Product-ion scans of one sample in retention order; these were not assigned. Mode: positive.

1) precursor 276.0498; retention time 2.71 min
[101.045,462]; [115.052,429]; [119.086,454]; [129.070,445]; [130.066,437]; [130.087,353]; [150.912,420]; [150.968,429]; [158.977,1000]; [160.972,789]; [162.965,529]; [165.896,420]; [187.029,487]; [195.912,412]; [195.974,462]; [197.973,395]; [207.115,521]; [214.918,387]; [235.751,471]; [247.130,445]; [254.052,496]; [270.901,437]

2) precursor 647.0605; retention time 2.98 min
[160.972,117]; [219.005,112]; [232.167,97]; [275.036,89]; [290.043,86]; [292.062,127]; [297.216,88]; [321.214,93]; [323.743,112]; [352.084,97]; [353.986,717]; [354.989,225]; [355.983,1000]; [356.989,162]; [357.982,242]; [365.849,86]; [397.282,88]; [488.831,89]; [568.601,91]; [582.754,88]; [583.864,88]; [607.482,106]

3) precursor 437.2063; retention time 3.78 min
[137.044,653]; [174.087,778]; [210.103,736]; [250.175,736]; [253.903,667]; [266.180,722]; [288.916,680]; [303.127,667]; [324.244,694]; [324.700,667]; [333.884,736]; [342.043,653]; [348.227,653]; [381.225,833]; [384.132,861]; [385.916,1000]; [393.066,694]; [403.152,639]; [407.984,750]; [408.185,750]; [411.020,709]; [417.215,694]

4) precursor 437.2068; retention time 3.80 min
[102.091,815]; [216.206,769]; [222.134,800]; [224.188,708]; [266.177,739]; [276.112,985]; [303.123,862]; [326.297,800]; [344.668,846]; [344.868,846]; [349.111,692]; [350.965,908]; [375.281,723]; [379.827,800]; [384.397,708]; [388.057,1000]; [388.170,692]; [395.036,785]; [403.352,831]; [408.169,754]; [413.201,815]; [413.925,800]

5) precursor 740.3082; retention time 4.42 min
[172.072,42]; [177.169,32]; [184.069,67]; [197.900,56]; [343.938,33]; [347.196,33]; [350.257,33]; [354.282,40]; [356.003,36]; [356.057,1000]; [356.784,42]; [357.059,188]; [357.687,34]; [358.053,496]; [359.057,107]; [360.052,156]; [374.061,32]; [374.092,34]; [407.218,109]; [408.229,46]; [558.715,34]; [660.279,46]

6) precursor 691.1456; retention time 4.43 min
[206.120,41]; [217.269,43]; [235.828,36]; [248.210,41]; [297.909,37]; [304.268,42]; [305.258,37]; [306.075,46]; [309.200,40]; [314.094,40]; [321.242,40]; [323.103,40]; [356.057,1000]; [357.062,256]; [358.055,655]; [358.115,41]; [359.055,252]; [360.051,193]; [451.785,40]; [634.594,40]; [640.401,39]; [670.718,40]

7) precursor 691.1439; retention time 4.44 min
[97.992,24]; [107.026,23]; [150.160,22]; [177.169,22]; [184.071,34]; [194.795,22]; [226.967,28]; [268.744,25]; [304.254,22]; [325.952,28]; [334.077,22]; [349.156,27]; [356.055,1000]; [357.057,232]; [358.054,484]; [359.057,112]; [360.053,107]; [361.062,36]; [377.064,42]; [386.061,23]; [403.013,22]; [407.221,23]

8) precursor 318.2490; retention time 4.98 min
[104.947,1000]; [105.969,881]; [111.119,830]; [123.966,695]; [145.000,763]; [164.893,796]; [173.890,966]; [177.869,712]; [182.890,627]; [220.855,678]; [229.109,898]; [244.924,763]; [253.067,814]; [257.262,847]; [275.016,763]; [304.962,847]; [315.188,983]; [316.103,593]; [316.218,1000]; [316.280,644]; [316.721,542]

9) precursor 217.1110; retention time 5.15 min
[105.068,621]; [124.996,712]; [128.977,788]; [159.080,606]; [161.973,788]; [176.968,561]; [178.036,1000]; [183.000,833]; [193.049,636]; [197.045,667]; [215.084,606]

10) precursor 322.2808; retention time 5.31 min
[149.065,576]; [149.143,566]; [153.127,546]; [184.891,515]; [187.059,424]; [191.928,546]; [212.919,475]; [223.135,566]; [226.159,596]; [226.957,546]; [236.283,697]; [243.127,434]; [258.831,444]; [274.166,495]; [284.761,414]; [293.918,465]; [297.065,444]; [304.008,505]; [308.031,434]; [311.848,586]; [315.096,434]; [320.238,1000]

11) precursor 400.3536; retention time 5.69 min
[139.141,445]; [199.066,1000]; [221.146,691]; [229.113,436]; [250.942,436]; [281.171,464]; [283.262,482]; [284.262,454]; [287.046,500]; [299.154,436]; [313.192,427]; [316.376,464]; [318.237,409]; [319.199,546]; [329.092,482]; [337.204,518]; [341.268,436]; [354.837,482]; [357.157,591]; [361.048,518]; [388.932,464]; [396.977,564]

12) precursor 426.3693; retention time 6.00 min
[111.082,681]; [135.081,564]; [135.111,543]; [202.868,596]; [207.895,627]; [220.930,553]; [265.259,617]; [272.062,596]; [278.973,585]; [279.106,691]; [327.218,627]; [332.846,702]; [339.228,1000]; [353.183,585]; [356.056,596]; [360.209,713]; [365.283,659]; [367.276,745]; [377.072,681]; [382.975,638]; [385.194,713]; [403.784,659]

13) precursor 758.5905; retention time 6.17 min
[100.971,64]; [184.073,1000]; [185.071,220]; [239.228,92]; [276.979,64]; [288.919,64]; [301.056,86]; [337.043,75]; [349.033,77]; [368.911,64]; [404.244,88]; [483.348,73]; [484.202,97]; [499.899,84]; [537.731,73]; [559.962,73]; [574.504,103]; [601.284,114]; [626.566,79]; [674.366,79]; [712.890,79]; [756.552,53]

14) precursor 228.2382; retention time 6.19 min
[102.087,265]; [128.951,479]; [135.944,256]; [145.928,1000]; [146.934,251]; [161.981,322]; [163.942,588]; [164.944,265]; [168.923,294]; [171.084,270]; [172.168,251]; [177.135,280]; [181.947,242]; [186.956,791]; [188.078,270]; [189.870,289]; [202.956,289]; [203.946,251]; [204.971,265]; [208.946,280]; [210.923,280]; [216.074,280]

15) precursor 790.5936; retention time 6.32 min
[146.983,74]; [184.072,1000]; [271.131,85]; [339.188,62]; [365.275,56]; [437.177,59]; [464.373,65]; [491.373,60]; [494.766,63]; [507.781,54]; [508.373,74]; [566.214,82]; [587.110,59]; [599.506,65]; [602.237,57]; [607.497,62]; [610.610,54]; [669.046,57]; [701.948,56]; [732.503,66]; [734.297,68]; [786.593,86]

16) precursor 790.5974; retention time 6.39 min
[124.998,80]; [146.979,93]; [184.072,1000]; [185.076,95]; [226.953,93]; [304.900,75]; [337.267,135]; [365.290,82]; [376.254,82]; [437.281,92]; [604.656,95]; [607.492,84]; [617.754,110]; [649.502,93]; [676.885,99]; [678.776,110]; [683.709,75]; [685.729,125]; [723.784,82]; [755.659,105]; [769.857,93]; [786.696,80]

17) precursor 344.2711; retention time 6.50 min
[111.119,275]; [133.083,285]; [145.027,265]; [177.135,370]; [179.169,310]; [210.831,250]; [227.988,285]; [231.083,250]; [241.159,245]; [250.879,245]; [255.210,265]; [259.953,275]; [275.168,275]; [277.908,260]; [280.917,295]; [282.901,245]; [298.260,1000]; [298.342,265]; [301.139,260]; [324.107,245]; [327.240,945]; [342.261,245]

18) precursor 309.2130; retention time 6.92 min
[126.956,684]; [135.118,750]; [140.018,671]; [141.126,671]; [161.094,526]; [167.033,539]; [172.132,632]; [172.877,882]; [194.864,618]; [198.940,737]; [199.125,658]; [231.958,539]; [257.007,776]; [258.940,618]; [265.879,632]; [266.291,868]; [267.998,855]; [270.024,566]; [276.044,1000]; [281.151,632]; [287.154,526]; [303.235,868]

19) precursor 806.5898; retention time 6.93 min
[124.996,59]; [146.979,71]; [162.955,52]; [184.072,1000]; [187.057,74]; [199.221,56]; [200.056,73]; [330.903,56]; [355.280,60]; [471.270,57]; [478.315,75]; [495.288,64]; [543.078,64]; [551.871,61]; [598.498,51]; [602.295,51]; [635.773,65]; [641.273,70]; [672.405,56]; [737.427,51]; [738.551,83]; [747.537,57]

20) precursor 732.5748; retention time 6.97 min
[121.149,68]; [146.986,86]; [156.984,78]; [162.996,72]; [163.026,86]; [184.072,1000]; [372.293,64]; [374.100,77]; [395.120,89]; [422.886,74]; [446.183,64]; [524.481,84]; [541.637,69]; [542.753,87]; [572.275,74]; [618.639,78]; [621.368,81]; [649.831,81]; [690.237,84]; [706.028,72]; [728.470,104]; [728.550,77]

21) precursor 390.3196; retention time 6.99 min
[150.028,678]; [173.136,559]; [174.192,750]; [180.030,786]; [204.086,571]; [262.319,595]; [264.007,559]; [267.168,595]; [281.047,595]; [290.949,559]; [295.066,619]; [306.086,655]; [307.239,631]; [322.276,1000]; [323.948,571]; [329.746,583]; [329.825,583]; [336.927,595]; [337.314,631]; [348.175,559]; [371.273,583]; [372.017,631]

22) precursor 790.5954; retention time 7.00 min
[121.098,56]; [126.057,61]; [151.156,68]; [166.060,67]; [183.795,63]; [184.073,1000]; [185.074,80]; [216.925,73]; [324.876,69]; [376.265,77]; [439.214,71]; [508.364,90]; [607.497,63]; [607.530,68]; [609.518,57]; [635.186,56]; [687.808,63]; [735.558,61]; [749.916,73]; [775.048,63]; [786.586,90]; [787.608,152]

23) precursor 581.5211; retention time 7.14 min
[139.012,74]; [161.119,99]; [165.950,79]; [180.910,71]; [227.204,69]; [229.031,74]; [231.089,75]; [268.128,84]; [287.933,74]; [294.165,96]; [297.209,76]; [301.142,82]; [302.244,1000]; [303.248,299]; [304.247,118]; [336.248,72]; [372.858,84]; [435.170,68]; [446.747,82]; [456.675,79]; [516.841,103]; [578.333,78]

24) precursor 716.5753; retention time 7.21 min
[100.899,84]; [123.981,95]; [146.986,84]; [166.900,100]; [183.884,71]; [184.074,1000]; [186.203,58]; [226.947,58]; [229.083,69]; [266.246,81]; [325.238,98]; [327.064,92]; [390.299,66]; [503.362,85]; [609.077,66]; [653.564,68]; [672.926,61]; [697.874,74]; [707.912,82]; [712.429,60]; [714.368,71]; [714.526,71]

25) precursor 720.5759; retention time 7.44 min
[142.812,78]; [157.086,77]; [169.048,62]; [183.997,71]; [184.072,1000]; [185.079,131]; [248.207,66]; [310.887,74]; [311.104,76]; [327.881,77]; [365.089,71]; [393.311,66]; [448.523,65]; [462.372,92]; [464.360,66]; [509.855,74]; [527.205,67]; [528.837,71]; [608.659,70]; [662.674,69]; [709.087,84]; [718.572,298]

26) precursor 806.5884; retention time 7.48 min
[100.991,39]; [124.997,44]; [163.143,46]; [184.072,1000]; [293.278,40]; [338.279,47]; [347.199,37]; [348.198,42]; [409.127,38]; [419.261,41]; [442.296,41]; [477.097,42]; [501.319,35]; [502.322,39]; [601.503,35]; [602.539,40]; [604.059,36]; [607.506,36]; [623.493,86]; [681.495,39]; [790.590,43]; [791.603,42]

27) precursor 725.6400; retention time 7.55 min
[166.995,68]; [180.958,50]; [184.076,138]; [198.976,66]; [229.034,62]; [282.908,50]; [283.146,66]; [292.236,60]; [374.246,54]; [374.302,1000]; [375.306,347]; [379.262,67]; [486.806,72]; [521.133,67]; [589.411,58]; [658.874,59]; [667.440,52]; [691.560,53]; [721.541,95]; [721.592,61]; [722.535,66]; [723.551,95]

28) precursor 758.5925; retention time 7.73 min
[95.084,34]; [105.033,32]; [124.999,31]; [131.023,43]; [166.871,27]; [184.073,1000]; [185.075,96]; [186.076,29]; [226.949,53]; [425.866,32]; [476.359,26]; [488.344,29]; [715.480,29]; [723.120,33]; [740.547,36]; [754.536,66]; [755.461,46]; [755.609,26]; [755.691,33]; [756.453,49]; [756.549,59]; [757.070,28]

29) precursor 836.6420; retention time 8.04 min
[124.092,83]; [125.860,78]; [143.114,107]; [146.984,181]; [166.135,77]; [184.073,1000]; [185.074,146]; [239.235,78]; [282.997,103]; [395.318,93]; [426.515,107]; [481.243,100]; [483.012,90]; [495.067,96]; [554.375,123]; [627.535,105]; [639.888,80]; [649.496,78]; [780.547,93]; [832.581,170]; [833.594,166]; [834.596,156]

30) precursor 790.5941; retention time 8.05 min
[125.000,41]; [146.981,80]; [149.129,44]; [176.014,42]; [183.954,39]; [184.073,1000]; [185.076,80]; [186.077,40]; [187.078,38]; [252.947,37]; [268.027,37]; [274.100,35]; [457.257,42]; [585.554,41]; [607.488,75]; [609.491,35]; [731.499,86]; [732.506,46]; [786.610,39]; [787.609,68]; [788.543,38]; [788.591,66]

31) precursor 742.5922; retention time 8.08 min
[125.000,93]; [133.869,64]; [140.921,72]; [146.983,99]; [157.001,50]; [166.060,49]; [184.073,1000]; [185.076,82]; [226.940,51]; [336.018,48]; [384.192,49]; [420.276,56]; [427.230,53]; [470.256,52]; [494.354,57]; [505.354,51]; [536.505,50]; [552.142,53]; [563.528,61]; [657.777,50]; [682.502,51]; [740.554,133]

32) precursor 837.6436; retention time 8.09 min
[125.007,87]; [139.108,86]; [146.935,79]; [173.073,94]; [184.072,1000]; [185.080,120]; [207.098,81]; [231.201,92]; [254.179,84]; [291.230,91]; [388.755,94]; [407.932,96]; [447.882,75]; [510.228,113]; [571.181,81]; [629.533,79]; [680.710,99]; [773.354,94]; [806.584,99]; [833.580,228]; [834.595,137]; [835.609,137]

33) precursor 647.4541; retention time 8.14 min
[209.061,19]; [214.079,22]; [220.043,23]; [239.090,19]; [245.924,24]; [264.274,34]; [265.256,20]; [291.241,20]; [310.263,22]; [327.214,76]; [329.217,27]; [343.194,1000]; [344.198,144]; [345.207,40]; [354.286,23]; [361.204,164]; [362.158,20]; [362.211,56]; [363.158,26]; [364.146,26]; [365.260,20]; [431.075,21]

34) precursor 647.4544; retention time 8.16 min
[183.027,20]; [193.053,23]; [194.998,20]; [211.001,21]; [230.908,21]; [243.007,22]; [250.151,22]; [292.280,21]; [309.160,24]; [315.163,24]; [327.218,36]; [343.194,1000]; [344.196,223]; [344.253,22]; [345.191,47]; [347.183,28]; [349.216,22]; [361.208,121]; [362.207,47]; [363.164,30]; [363.217,42]; [367.140,22]

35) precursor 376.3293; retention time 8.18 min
[121.105,348]; [153.975,348]; [161.002,284]; [177.916,277]; [200.024,323]; [201.010,381]; [203.182,323]; [205.087,329]; [206.042,277]; [221.023,323]; [222.025,323]; [233.998,387]; [245.254,277]; [260.084,335]; [267.275,297]; [268.294,329]; [305.252,368]; [313.791,348]; [320.138,342]; [345.185,303]; [358.153,1000]; [373.294,361]

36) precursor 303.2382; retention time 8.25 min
[108.122,408]; [109.103,554]; [113.099,456]; [119.080,495]; [123.114,456]; [131.092,544]; [135.076,447]; [136.116,437]; [152.014,787]; [152.153,573]; [158.972,505]; [163.151,544]; [207.135,427]; [221.151,427]; [223.174,524]; [235.132,612]; [241.122,427]; [245.239,573]; [247.102,447]; [277.868,418]; [301.087,563]; [301.122,1000]

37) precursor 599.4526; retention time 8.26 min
[113.023,46]; [113.894,56]; [145.046,50]; [195.056,51]; [204.071,54]; [247.080,58]; [247.878,56]; [317.194,52]; [318.961,62]; [319.194,919]; [319.300,51]; [320.197,257]; [321.196,82]; [321.949,46]; [335.957,48]; [337.204,1000]; [337.296,49]; [338.205,443]; [355.214,99]; [364.344,69]; [403.309,49]; [444.193,46]

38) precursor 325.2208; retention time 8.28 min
[98.103,672]; [133.028,656]; [147.118,969]; [175.142,828]; [176.099,907]; [182.164,766]; [184.140,891]; [189.040,766]; [211.172,1000]; [213.852,719]; [220.046,641]; [267.149,641]; [268.167,688]; [277.102,954]; [282.253,578]; [291.241,641]; [296.959,719]; [306.932,954]; [311.294,703]

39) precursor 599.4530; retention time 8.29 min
[121.063,81]; [209.124,93]; [221.125,79]; [248.126,84]; [283.263,88]; [297.302,101]; [298.851,77]; [301.733,95]; [304.820,77]; [319.191,797]; [319.267,111]; [320.199,233]; [321.205,118]; [323.189,101]; [332.751,86]; [337.205,1000]; [338.208,133]; [339.198,81]; [365.138,81]; [448.375,111]; [529.418,88]; [596.440,99]

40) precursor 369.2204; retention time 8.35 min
[110.975,729]; [119.087,814]; [133.106,700]; [145.098,743]; [153.022,943]; [161.128,814]; [184.889,714]; [189.160,714]; [191.045,743]; [193.091,972]; [199.066,700]; [207.138,686]; [220.082,900]; [221.083,714]; [247.731,686]; [258.038,714]; [264.265,814]; [280.295,743]; [308.300,929]; [326.291,915]; [345.101,800]; [353.653,1000]

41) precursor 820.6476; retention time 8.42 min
[102.051,81]; [146.984,103]; [159.050,92]; [173.843,77]; [184.031,67]; [184.072,1000]; [185.078,112]; [186.073,95]; [370.311,71]; [379.269,67]; [385.271,78]; [461.200,77]; [476.037,67]; [627.552,69]; [631.116,81]; [707.502,69]; [709.038,71]; [758.526,100]; [808.562,91]; [816.528,104]; [817.589,133]; [818.602,146]

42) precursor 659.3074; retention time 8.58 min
[152.023,62]; [222.135,62]; [259.078,65]; [327.909,65]; [337.014,59]; [339.287,1000]; [340.289,602]; [341.292,122]; [343.772,80]; [345.206,96]; [358.263,72]; [391.165,94]; [489.153,57]; [555.884,57]; [560.306,70]; [581.243,66]; [582.270,69]; [584.384,74]; [632.281,57]; [635.442,73]; [639.309,68]; [657.338,61]

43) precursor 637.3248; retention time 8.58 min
[100.109,92]; [141.075,85]; [147.117,219]; [168.154,95]; [209.058,105]; [213.131,89]; [239.048,210]; [283.111,128]; [295.105,126]; [313.111,82]; [318.277,82]; [337.023,1000]; [338.027,111]; [393.084,971]; [394.090,267]; [413.051,108]; [469.112,314]; [525.178,470]; [526.187,119]; [552.731,81]; [581.240,930]; [582.245,456]

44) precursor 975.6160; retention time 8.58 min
[146.981,31]; [184.066,25]; [338.019,23]; [339.286,125]; [340.289,55]; [345.105,20]; [347.229,20]; [471.745,20]; [536.717,19]; [637.288,22]; [659.285,1000]; [660.290,426]; [661.284,120]; [662.288,32]; [675.271,19]; [677.300,47]; [696.418,21]; [707.508,25]; [766.927,20]; [812.613,19]; [822.060,20]; [889.204,22]

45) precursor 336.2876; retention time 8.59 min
[109.096,510]; [124.913,433]; [128.952,471]; [178.127,519]; [202.155,433]; [212.805,365]; [225.949,394]; [237.266,404]; [246.021,471]; [255.268,538]; [265.123,548]; [290.036,413]; [298.920,433]; [307.357,538]; [317.298,1000]; [318.304,481]; [319.291,336]; [332.141,346]; [334.168,635]

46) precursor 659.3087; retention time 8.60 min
[339.288,855]; [340.289,391]; [341.289,162]; [349.194,82]; [351.225,1000]; [352.230,209]; [353.233,87]; [354.781,74]; [370.786,73]; [391.160,142]; [526.871,70]; [582.240,81]; [582.255,74]; [582.269,87]; [586.950,85]; [621.933,71]; [637.751,73]; [638.303,168]; [639.309,116]; [640.313,133]; [656.340,71]; [656.858,68]

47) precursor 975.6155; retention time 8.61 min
[184.072,82]; [338.205,57]; [339.224,47]; [339.281,211]; [340.287,50]; [341.249,56]; [360.169,49]; [365.199,48]; [423.054,47]; [478.319,63]; [490.857,56]; [504.338,74]; [650.528,48]; [654.341,67]; [659.286,1000]; [660.289,290]; [661.292,175]; [667.511,49]; [677.278,50]; [710.242,50]; [790.606,48]; [973.498,47]

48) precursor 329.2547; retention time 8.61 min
[95.088,629]; [107.096,741]; [131.083,617]; [133.099,629]; [148.126,666]; [161.134,642]; [204.151,716]; [205.124,654]; [209.150,654]; [217.207,876]; [231.174,815]; [233.161,642]; [235.169,987]; [239.235,889]; [249.202,827]; [270.230,703]; [285.282,790]; [286.281,852]; [286.698,617]; [289.153,654]; [314.253,728]; [327.196,1000]

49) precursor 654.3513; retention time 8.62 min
[153.124,59]; [239.044,60]; [337.022,69]; [339.287,241]; [345.208,272]; [346.209,187]; [351.225,1000]; [352.232,116]; [363.217,87]; [369.205,57]; [393.088,111]; [416.788,59]; [451.156,66]; [525.177,167]; [581.240,252]; [582.243,122]; [583.240,83]; [636.435,62]; [637.302,346]; [638.306,189]; [651.245,66]; [652.246,73]

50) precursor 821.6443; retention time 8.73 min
[104.111,80]; [110.128,73]; [125.001,89]; [146.980,135]; [184.072,1000]; [186.077,74]; [441.213,78]; [506.366,83]; [552.512,169]; [574.470,81]; [627.568,96]; [635.543,94]; [697.472,120]; [755.522,76]; [807.568,103]; [817.490,117]; [817.594,111]; [818.527,87]; [818.601,191]; [819.528,102]; [819.598,100]; [821.635,102]

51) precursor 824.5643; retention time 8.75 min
[107.086,79]; [109.101,86]; [146.987,148]; [155.179,83]; [184.073,1000]; [185.075,225]; [326.006,80]; [479.324,85]; [489.241,88]; [551.491,107]; [566.469,88]; [573.481,130]; [585.481,94]; [649.517,135]; [697.463,101]; [754.548,96]; [756.547,145]; [757.551,137]; [757.581,178]; [821.610,291]; [822.514,105]; [822.631,181]

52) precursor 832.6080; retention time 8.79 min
[117.067,121]; [122.099,120]; [141.020,126]; [146.982,741]; [184.072,1000]; [246.121,114]; [275.798,109]; [285.006,104]; [322.002,104]; [338.758,111]; [341.309,112]; [342.308,197]; [469.261,105]; [489.241,104]; [489.317,162]; [627.534,362]; [628.547,120]; [649.511,928]; [650.505,641]; [773.507,172]; [828.712,114]; [829.522,123]

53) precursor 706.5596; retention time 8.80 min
[115.157,45]; [156.951,44]; [177.922,46]; [184.073,282]; [185.081,57]; [231.982,46]; [239.050,48]; [278.202,40]; [318.261,48]; [320.198,40]; [344.214,44]; [364.723,40]; [365.300,1000]; [366.299,238]; [368.319,49]; [385.974,50]; [405.248,46]; [449.264,42]; [478.325,41]; [576.900,41]; [588.411,63]; [704.579,59]

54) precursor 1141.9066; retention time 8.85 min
[146.981,94]; [184.073,37]; [441.237,22]; [478.320,22]; [551.506,70]; [552.505,18]; [553.509,24]; [573.484,146]; [574.486,73]; [575.481,23]; [695.446,20]; [697.477,273]; [698.477,187]; [699.481,32]; [754.530,31]; [755.537,14]; [756.551,1000]; [757.554,397]; [758.556,138]; [758.746,14]; [759.581,14]; [760.592,16]

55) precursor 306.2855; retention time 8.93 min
[121.048,446]; [135.078,543]; [137.149,554]; [156.899,663]; [160.971,489]; [176.960,543]; [204.228,522]; [241.032,565]; [244.990,413]; [254.865,478]; [257.882,413]; [262.864,522]; [264.111,522]; [270.882,554]; [281.952,478]; [285.269,402]; [289.248,565]; [304.299,1000]

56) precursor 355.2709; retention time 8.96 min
[145.192,549]; [149.029,549]; [155.085,746]; [165.062,606]; [174.048,521]; [177.045,831]; [178.161,676]; [193.052,535]; [195.114,760]; [199.977,676]; [206.026,549]; [241.054,732]; [265.211,718]; [273.113,563]; [277.093,732]; [283.159,521]; [311.164,563]; [313.069,563]; [314.239,1000]; [321.393,901]; [353.145,619]; [353.260,760]

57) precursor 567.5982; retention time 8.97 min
[102.089,59]; [128.104,63]; [197.081,61]; [248.063,59]; [284.293,1000]; [285.296,174]; [295.196,51]; [321.213,55]; [325.328,53]; [339.213,57]; [399.268,61]; [399.753,59]; [404.777,100]; [420.256,54]; [429.297,53]; [464.338,58]; [478.324,60]; [479.325,52]; [564.407,57]; [565.003,74]; [565.149,59]; [565.381,54]

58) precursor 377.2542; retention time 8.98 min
[95.064,534]; [133.092,671]; [137.935,1000]; [140.996,877]; [158.974,781]; [181.054,603]; [189.040,561]; [195.072,534]; [195.125,576]; [204.136,836]; [205.192,576]; [324.176,740]; [338.165,493]; [342.305,753]; [359.129,836]; [372.681,836]; [373.249,576]; [375.120,849]; [375.162,658]; [375.252,740]; [375.293,644]; [375.335,493]

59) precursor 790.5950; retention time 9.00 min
[111.117,65]; [125.001,46]; [146.884,42]; [146.980,157]; [147.986,60]; [184.073,1000]; [184.898,37]; [185.074,86]; [351.748,37]; [435.805,37]; [585.531,42]; [587.544,70]; [607.512,58]; [609.522,68]; [610.507,45]; [731.508,62]; [734.518,50]; [756.554,44]; [757.553,42]; [786.598,113]; [787.602,171]; [788.569,68]

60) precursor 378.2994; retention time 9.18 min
[96.031,380]; [107.959,394]; [129.111,358]; [131.003,394]; [192.044,409]; [199.026,891]; [254.211,372]; [267.271,825]; [268.267,577]; [313.153,365]; [317.371,416]; [339.178,438]; [340.192,416]; [341.302,1000]; [342.304,431]; [343.314,438]; [359.313,387]; [360.254,350]; [360.325,350]; [362.336,365]; [376.250,453]; [376.304,431]

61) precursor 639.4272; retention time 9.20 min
[200.072,647]; [265.181,867]; [276.232,926]; [283.108,838]; [285.057,661]; [296.253,559]; [303.072,823]; [325.360,617]; [370.154,941]; [437.181,559]; [478.332,809]; [506.983,1000]; [565.919,661]; [567.302,661]; [569.301,647]; [636.330,544]; [637.374,647]; [637.414,750]; [637.485,529]

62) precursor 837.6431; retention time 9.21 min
[109.098,98]; [124.998,98]; [146.978,162]; [172.210,100]; [184.071,1000]; [185.072,147]; [186.073,168]; [221.142,108]; [281.147,108]; [460.218,102]; [461.393,98]; [508.368,94]; [651.523,211]; [652.606,102]; [653.594,100]; [655.496,109]; [656.498,145]; [756.546,108]; [833.579,522]; [834.507,104]; [834.601,255]; [835.589,111]

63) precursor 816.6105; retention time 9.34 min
[104.103,78]; [130.043,99]; [146.980,259]; [159.127,79]; [182.906,88]; [184.072,1000]; [186.076,143]; [385.314,86]; [457.222,92]; [478.331,158]; [573.476,116]; [611.536,78]; [633.517,79]; [635.485,78]; [635.531,110]; [756.550,85]; [757.515,264]; [759.506,113]; [812.608,170]; [813.682,321]; [814.497,133]; [814.566,91]

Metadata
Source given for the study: Homo sapiens
Acquired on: maXis
Study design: Tandem MS dataset of lung samples from cystic fibrosis patients, extracted with ethyl acetate or methanol. The design compares the two extraction solvents across samples.
Preparation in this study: Samples extracted with ethyl acetate or methanol; analysed by LC-MS/MS on a maXis qTOF instrument.
Sample: clinical group: cystic fibrosis; extract: ethyl acetate
Study: Lung cysticFibrosis tandemMS
